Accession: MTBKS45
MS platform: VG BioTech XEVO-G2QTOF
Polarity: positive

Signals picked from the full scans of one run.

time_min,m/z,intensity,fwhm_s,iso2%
1.86,138.091,7.1e2,2,-
1.86,121.065,1.6e3,3,-
1.90,132.102,6.2e3,3,1
1.90,241.155,7.6e2,4,-
1.92,372.114,1.4e3,3,-
1.93,210.062,1.8e3,3,-
1.96,132.102,8.2e3,3,-
2.02,180.088,1.8e3,2,-
2.04,195.068,7.1e2,1,-
2.05,254.162,1.0e3,2,-
2.08,124.039,1.2e3,3,-
2.09,306.101,4.8e3,3,-
2.10,307.103,9.2e2,3,-
2.11,146.060,7.7e2,2,-
2.12,538.126,9.1e2,3,-
2.18,286.140,1.0e3,2,-
2.20,226.072,4.2e3,3,-
2.20,209.045,1.1e3,3,-
2.21,164.071,1.0e3,2,-
2.21,210.077,3.4e3,2,4
2.21,180.066,9.0e2,2,-
2.25,146.064,2.3e3,3,7
2.27,138.055,1.0e3,2,-
2.28,289.072,2.3e3,3,-
2.29,291.083,6.6e2,3,-
2.34,454.172,8.0e2,1,-
2.35,166.087,1.5e4,3,-
2.35,120.081,7.9e3,2,-
2.35,131.050,6.8e2,2,-
2.35,149.060,7.1e2,2,-
2.37,485.213,9.6e2,3,-
2.38,240.052,4.4e3,2,4
2.40,158.082,2.6e3,4,-
2.43,365.193,7.7e2,4,-
2.43,358.091,1.1e3,5,13
2.45,231.052,8.5e2,2,-
2.46,333.060,8.5e2,1,-
2.46,225.077,7.6e2,2,-
2.48,220.119,2.2e3,2,-
2.48,206.045,8.7e2,2,-
2.54,192.143,1.1e3,2,-
2.59,392.098,6.8e2,2,-
2.60,392.101,8.9e2,1,-
2.60,400.146,7.4e2,2,-
2.60,238.094,1.1e3,2,-
2.60,188.111,8.2e2,2,-
2.63,130.065,1.1e3,2,-
2.71,339.107,1.6e3,2,6
2.83,188.071,4.9e3,2,-
2.83,205.098,2.6e3,2,-
2.85,343.108,7.4e2,2,-
2.85,182.048,7.2e2,1,-
2.85,395.015,9.9e2,3,12
2.86,162.041,2.2e3,3,-
2.86,114.037,6.7e2,2,-
2.86,180.051,4.6e3,3,11
2.86,342.104,3.5e3,3,-
2.86,132.047,1.8e3,3,-
2.86,536.123,7.3e2,1,-
2.86,324.094,2.0e3,2,-
2.90,191.034,7.4e2,3,-
2.96,186.958,7.2e2,2,-
2.98,186.955,7.3e2,1,-
3.01,186.958,6.9e2,1,-
3.02,425.084,8.2e2,2,-
3.02,225.076,2.6e3,2,-
3.03,252.109,5.2e3,3,-
3.04,414.161,2.9e3,2,9
3.04,202.126,3.2e3,3,6
3.05,253.112,8.7e2,2,-
3.06,207.060,1.3e4,4,5
3.07,369.112,4.5e3,3,8
3.07,130.065,3.2e3,3,-
3.07,370.110,7.3e2,2,-
3.07,422.023,6.6e2,3,-
3.10,758.215,1.2e3,2,-
3.11,758.225,1.1e3,2,-
3.11,449.103,7.2e2,1,-
3.11,611.161,9.6e2,3,-
3.13,369.115,1.2e3,2,-
3.18,186.957,7.4e2,10,-
3.19,353.135,8.6e2,2,-
3.19,111.020,6.6e2,4,-
3.21,1137.298,1.6e3,5,-
3.25,369.118,7.9e2,2,-
3.25,353.139,7.2e2,1,-
3.25,595.166,1.8e3,2,10
3.25,742.230,2.1e3,2,-
3.26,207.066,1.8e3,2,-
3.26,741.226,5.4e3,2,-
3.26,433.113,1.6e3,2,-
3.27,353.136,1.7e3,1,-
3.29,741.237,9.7e2,1,-
3.31,186.957,7.7e2,3,-
3.35,404.154,8.3e2,1,-
3.36,175.039,2.0e3,3,-
3.36,387.123,6.6e2,1,-
3.36,207.066,3.3e4,3,-
3.36,432.186,1.6e3,2,-
3.36,664.109,6.7e2,2,-
3.36,224.069,1.4e3,3,-
3.37,225.077,1.4e4,3,2
3.37,425.085,2.4e3,3,-
3.37,440.041,9.9e2,4,-
3.37,386.121,1.1e3,3,-
3.37,404.153,9.3e2,1,-
3.38,387.123,7.4e2,0,-
3.39,386.125,7.0e2,1,-
3.40,538.196,8.8e2,2,-
3.40,1257.353,6.8e2,3,-
3.43,207.138,9.3e2,2,-
3.44,193.127,1.3e3,2,-
3.45,611.162,3.3e3,3,-
3.45,449.108,8.8e2,2,-
3.46,209.155,8.0e2,2,-
3.47,425.085,8.3e2,2,-
3.47,186.957,7.1e2,8,-
3.47,404.156,1.2e3,2,-
3.49,238.074,7.6e2,2,-
3.49,160.076,3.8e3,2,-
3.49,399.123,3.6e3,3,11
3.50,237.070,4.5e3,3,-
3.52,354.119,9.3e2,2,-
3.53,1345.362,1.3e3,1,-
3.54,233.086,1.1e3,3,-
3.54,208.142,8.5e2,3,-
3.55,1344.357,5.6e3,4,16
3.55,209.153,9.9e2,2,-
3.55,1343.354,8.8e3,4,-
3.55,207.139,4.5e3,3,-
3.56,425.158,1.2e3,2,18
3.56,432.260,6.8e2,2,-
3.59,339.109,3.4e3,2,-
3.59,321.099,1.0e3,3,-
3.59,647.199,9.4e2,3,-
3.60,809.251,1.2e3,2,12
3.64,354.119,1.9e3,2,-
3.64,110.020,8.0e2,2,-
3.64,207.066,2.5e3,3,-
3.64,160.076,2.0e3,2,-
3.64,186.957,7.7e2,3,-
3.65,353.173,9.7e2,2,-
3.67,209.155,1.9e3,3,-
3.67,433.111,1.0e3,2,6
3.68,595.167,4.7e3,4,-
3.68,235.182,4.5e4,3,-
3.70,339.108,1.3e3,3,-
3.70,172.097,3.3e3,3,-
3.71,596.172,1.3e3,2,-
3.71,218.103,9.6e2,1,-
3.71,449.109,1.3e3,2,10
3.75,625.173,7.9e2,2,-
3.75,443.299,1.1e3,2,-
3.77,361.096,7.2e2,1,-
3.77,339.111,7.5e2,2,-
3.78,340.161,7.1e2,1,-
3.85,207.138,8.8e2,2,-
3.86,310.146,6.7e2,1,-
3.86,186.957,7.3e2,11,-
3.88,111.020,9.4e2,3,-
3.96,434.119,7.8e2,1,-
3.96,433.114,3.5e3,3,6
3.97,579.172,4.4e3,3,8
3.97,975.243,5.4e3,5,-
3.97,977.250,1.1e3,3,-
3.98,976.246,2.9e3,5,-
3.98,339.108,1.5e3,3,-
3.99,206.052,6.8e2,2,-
4.00,207.139,3.3e3,3,-
4.00,205.044,9.1e2,2,-
4.00,237.070,3.9e3,2,-
4.00,225.150,1.7e3,3,-
4.00,130.065,1.3e3,2,-
4.00,165.128,1.3e3,2,-
4.01,160.076,2.8e3,3,-
4.01,399.123,2.0e3,3,-
4.01,977.237,7.5e2,1,-
4.06,219.101,8.3e2,2,-
4.08,110.020,8.3e2,4,-
4.09,186.957,7.7e2,8,-
4.12,339.108,1.7e3,4,-
4.16,111.020,7.5e2,3,-
4.16,186.955,6.9e2,1,-
4.17,186.958,7.7e2,1,-
4.20,186.957,7.7e2,3,-
4.23,735.093,1.0e3,1,-
4.24,1182.307,1.8e3,3,-
4.24,735.084,6.7e2,1,-
4.24,209.072,1.3e3,3,-
4.24,340.080,4.7e3,4,-
4.24,175.040,4.2e3,3,-
4.24,182.192,1.4e3,2,-
4.24,698.198,8.9e2,2,-
4.24,379.044,3.0e3,3,-
4.24,358.114,1.3e3,3,-
4.24,226.081,7.5e2,2,-
4.25,207.066,6.4e4,3,-
4.25,1181.303,2.6e3,4,-
4.25,323.078,2.1e3,2,-
4.25,679.152,9.0e2,3,-
4.25,647.126,6.5e3,4,-
4.25,225.077,4.1e3,3,-
4.25,339.073,8.2e2,1,-
4.25,1183.310,7.3e2,2,-
4.25,341.086,2.4e3,3,-
4.25,719.124,8.0e2,2,-
4.26,325.057,1.4e3,7,-
4.26,649.134,6.6e2,3,-
4.27,648.130,1.8e3,3,-
4.27,436.183,1.0e3,3,-
4.28,239.093,1.5e3,2,-
4.28,469.182,1.1e3,4,-
4.28,464.210,9.3e2,1,-
4.29,464.217,8.3e2,1,-
4.29,457.112,9.7e2,2,-
4.30,335.162,7.8e2,2,-
4.31,353.172,8.7e2,2,-
4.31,386.146,7.6e2,2,-
4.32,379.044,2.9e3,3,7
4.32,735.088,8.4e2,2,-
4.32,341.086,1.6e3,3,-
4.32,395.006,6.7e2,2,-
4.32,358.114,3.0e3,3,-
4.32,517.137,7.8e2,6,-
4.33,435.026,1.1e3,2,-
4.35,358.110,9.6e2,1,-
4.37,648.128,7.7e2,3,-
4.38,111.020,6.7e2,3,-
4.41,178.036,1.6e3,2,13
4.42,114.037,1.0e3,2,-
4.42,217.108,8.2e2,3,-
4.46,207.138,1.1e3,2,-
4.46,191.144,6.9e2,2,-
4.46,335.061,8.2e2,3,-
4.50,647.127,9.2e2,1,-
4.55,647.122,7.9e2,2,-
4.58,647.127,7.3e2,4,-
4.62,186.957,9.2e2,20,-
4.62,209.154,1.1e3,3,-
4.62,191.144,6.5e2,1,-
4.63,191.143,9.3e2,2,-
4.64,502.174,6.7e2,3,-
4.67,575.177,2.9e3,3,-
4.68,207.066,8.8e2,4,-
4.68,465.097,1.4e3,2,14
4.93,369.119,4.0e3,3,-
4.94,207.066,1.4e3,3,-
4.94,370.122,9.5e2,2,-
4.95,186.954,7.8e2,1,-
4.96,202.127,8.2e2,2,-
5.04,439.198,7.3e2,2,-
5.05,191.143,1.0e3,3,-
5.11,619.279,1.1e3,2,-
5.17,186.957,1.0e3,21,-
5.20,186.958,8.5e2,1,-
5.29,236.113,6.6e2,1,-
5.31,236.115,6.9e2,3,-
5.48,543.208,2.3e3,2,-
5.48,191.144,2.2e3,3,-
5.48,525.197,2.2e3,3,-
5.69,186.957,1.1e3,16,-
5.71,186.958,7.5e2,1,-
5.79,112.019,6.9e2,1,-
5.81,112.017,9.7e2,1,-
5.85,186.957,1.1e3,5,-
5.88,112.018,9.1e2,2,-
5.89,130.966,7.5e2,24,-
6.11,186.960,1.0e3,1,-
6.31,186.957,1.3e3,29,-
6.32,158.961,3.3e3,226,-
6.39,130.966,7.4e2,2,-
6.48,112.017,1.1e3,3,-
6.58,112.017,9.3e2,3,-
6.60,112.018,8.4e2,2,-
6.70,130.966,7.3e2,24,-
6.71,112.018,1.0e3,11,-
6.83,186.956,1.4e3,32,-
6.87,130.966,9.4e2,1,-
6.95,130.966,7.2e2,7,-
7.07,228.196,7.0e2,4,-
7.14,186.956,1.6e3,24,-
7.31,214.090,1.8e3,4,-
7.75,149.023,8.4e2,3,-
7.77,177.055,7.8e2,5,-
7.90,184.988,6.9e2,1,-
8.05,182.985,6.6e2,5,-
8.08,130.967,7.3e2,3,-
8.17,184.986,6.5e2,13,-
8.43,184.986,7.4e2,9,-
8.45,186.955,9.4e2,1,-
8.51,110.020,2.2e3,152,-
8.57,186.957,1.2e3,10,-
8.58,111.521,6.6e2,2,-
8.67,219.175,1.3e3,5,-
8.68,186.954,7.3e2,1,-
8.77,184.986,7.9e2,19,-
8.90,184.986,8.4e2,10,-
8.98,354.284,9.1e2,5,-
9.04,184.986,9.7e2,6,-
9.09,111.519,6.6e2,1,-
9.14,184.989,6.9e2,0,-
9.15,186.957,9.2e2,9,-
9.32,186.959,7.1e2,1,-
9.35,186.957,8.2e2,5,-
9.42,111.521,7.0e2,5,-
9.44,200.202,2.1e3,5,-
9.48,184.989,6.6e2,1,-
9.51,111.521,8.0e2,4,-
9.55,184.986,1.1e3,7,-
9.59,111.521,7.7e2,8,-
9.66,186.981,6.9e2,1,-
9.79,204.139,1.1e3,4,-
9.79,158.963,7.7e2,1,-
10.20,182.962,6.8e2,1,-
10.20,113.017,6.5e2,3,-
10.23,259.191,5.0e3,3,-
10.24,281.173,2.0e3,3,-
10.24,111.044,1.6e3,3,-
10.24,297.148,1.5e3,3,-
10.24,265.199,1.2e3,3,-
10.24,185.118,2.6e3,2,8
10.24,129.055,3.7e3,3,-
10.27,281.170,7.1e2,1,-
10.27,281.177,7.0e2,1,-
10.33,111.522,9.6e2,1,-
10.34,182.961,7.7e2,2,-
10.35,113.017,7.1e2,4,-
10.38,223.989,8.1e2,6,-
10.38,223.991,7.2e2,1,-
10.42,205.088,7.9e2,2,-
10.42,317.118,7.1e2,1,-
10.43,279.161,7.3e2,4,-
10.43,149.024,3.4e3,3,-
10.44,186.983,7.8e2,4,-
10.45,186.981,7.0e2,1,-
10.48,111.522,1.2e3,17,-
10.48,112.519,7.1e2,3,-
10.51,182.963,1.1e3,5,-
10.53,195.994,8.0e2,9,-
10.56,111.020,8.2e3,71,-
10.56,186.982,6.9e2,7,-
10.58,195.993,6.6e2,1,-
10.60,113.017,8.4e2,2,-
10.63,186.982,1.2e3,2,-
10.64,139.988,9.6e2,9,-
10.64,112.519,6.6e2,9,-
10.64,112.018,3.6e3,41,-
10.66,184.986,1.6e3,18,-
10.68,223.990,1.5e3,11,-
10.72,182.964,8.1e2,3,-
10.77,184.988,7.9e2,1,-
10.89,692.616,1.1e3,1,-
10.90,570.597,9.1e2,1,-
10.90,199.170,2.1e3,2,-
10.91,111.117,1.4e3,2,-
10.91,639.282,1.4e3,3,-
10.91,403.233,1.2e3,2,-
10.92,598.629,2.0e3,2,-
10.93,282.278,7.1e2,2,-
10.94,607.255,1.8e3,2,12
10.94,513.355,7.7e2,1,-
10.95,187.127,6.8e2,2,-
10.95,196.064,1.1e3,6,-
10.96,149.023,2.3e3,9,-
10.96,391.283,6.8e2,3,-
10.96,338.342,8.4e2,4,-
10.96,626.661,1.4e3,2,-
10.96,377.327,7.5e2,1,-
10.97,228.232,9.5e2,1,-
10.97,702.533,8.1e2,2,-
10.97,174.128,7.3e2,2,-
10.98,245.227,1.2e3,2,-
10.98,264.240,8.4e2,1,-
10.99,280.264,9.5e3,1,2
10.99,263.238,3.4e3,1,-
10.99,171.149,1.4e3,10,-
10.99,556.440,7.5e2,2,-
11.00,512.415,1.1e3,1,-
11.00,338.345,8.5e2,2,-
11.00,181.122,9.7e2,1,-
11.00,527.435,6.8e2,1,-
11.00,746.553,8.0e2,1,-
11.00,391.284,9.3e2,5,-
11.01,377.328,1.0e3,1,-
11.01,468.387,1.4e3,2,-
11.01,424.362,9.5e2,2,-
11.01,363.310,1.7e3,1,-
11.02,746.563,9.9e2,4,-
11.02,482.407,1.7e3,2,-
11.02,319.284,1.3e3,2,-
11.02,170.098,8.9e2,1,-
11.02,394.353,7.6e2,1,-
11.02,703.539,7.3e2,6,-
11.02,354.285,8.7e2,7,-
11.04,702.536,1.8e3,3,-
11.04,170.095,1.1e3,2,-
11.04,615.485,1.1e3,4,-
11.04,658.510,2.5e3,4,-
11.04,352.323,1.2e3,2,-
11.04,599.412,9.8e2,2,-
